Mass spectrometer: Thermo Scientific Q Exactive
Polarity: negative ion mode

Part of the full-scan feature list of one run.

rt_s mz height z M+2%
87 158.847 2.5e5 - -
87 545.068 1.0e5 - -
87 319.176 8.3e4 - -
87 168.030 4.8e4 - -
87 762.507 4.3e4 - -
87 165.837 3.0e5 - -
87 330.919 1.2e5 - -
87 192.049 1.2e5 - -
87 130.957 1.1e5 - -
87 195.724 1.1e5 - -
87 121.944 8.8e4 - -
87 205.049 7.1e4 - -
87 276.978 6.9e4 - -
87 258.921 5.2e4 - -
87 177.860 4.7e4 - -
88 130.996 2.6e5 - -
88 168.832 2.0e5 - -
88 166.833 1.4e5 - -
88 150.887 1.2e5 - -
88 867.594 6.2e4 - -
88 818.526 5.9e4 - -
88 148.864 5.6e4 - -
88 161.842 9.4e4 - -
88 254.938 7.5e4 - -
88 208.934 6.4e4 - -
89 96.960 7.8e4 - -
89 210.931 6.4e4 - -
89 132.993 5.3e4 - -
89 250.145 4.4e4 - -
89 154.087 2.9e4 - -
90 816.531 1.8e5 - -
90 144.870 1.4e5 - -
90 194.906 8.2e4 - -
90 226.996 5.8e4 - -
90 156.998 5.1e4 - -
90 319.056 4.7e4 - -
90 221.852 8.6e4 - -
90 110.899 4.1e4 - -
90 241.108 3.4e4 - -
91 227.023 9.9e4 - -
91 139.076 4.4e4 - -
91 155.035 3.8e4 - -
91 145.050 2.2e5 - -
91 99.009 1.1e5 - -
91 817.534 8.8e4 - -
92 792.531 8.3e4 1 -
92 100.934 4.1e4 - -
92 152.047 3.8e4 - -
92 152.002 3.5e4 - -
92 270.798 3.1e4 - -
93 168.066 9.2e4 - -
93 248.973 8.4e4 - -
93 132.946 4.9e4 - -
93 128.933 4.2e4 - -
93 199.954 4.2e4 - -
93 133.992 3.4e4 - -
93 173.009 3.4e4 - -
93 168.914 1.3e5 - -
93 246.008 8.7e4 - -
93 885.548 4.8e4 - -
93 138.056 4.6e4 - -
93 102.056 4.4e4 - -
93 182.046 4.3e4 - -
94 146.867 1.4e5 - -
94 844.562 5.1e4 - -
94 251.013 3.9e4 - -
94 766.539 3.6e4 - -
94 842.547 3.5e4 - -
94 123.045 3.5e4 - -
94 172.106 3.4e4 - -
94 182.009 3.4e4 - -
94 215.129 3.3e4 - -
94 246.913 2.9e4 - -
94 252.941 1.9e5 - -
94 128.892 1.0e5 - -
94 169.017 7.1e4 - -
94 195.724 5.7e4 - -
94 332.916 5.4e4 - -
94 134.845 5.1e4 - -
95 132.886 3.6e4 - -
95 329.922 3.5e4 - -
95 122.061 2.9e4 - -
96 130.889 1.1e5 - -
96 231.077 5.3e4 - -
97 141.071 2.8e5 - -
97 139.998 3.4e4 - -
97 197.958 1.2e5 - -
97 100.023 3.2e4 - -
98 129.006 7.2e4 - -
98 165.997 3.4e4 - -
99 140.964 2.7e5 - -
99 197.719 6.9e4 - -
99 200.951 3.3e4 - -
100 212.970 3.8e4 - -
101 158.871 3.0e4 - -
101 241.073 3.0e4 - -
102 242.961 3.4e4 - -
102 184.927 2.9e4 - -
103 86.025 3.7e4 - -
105 93.021 3.1e4 - -
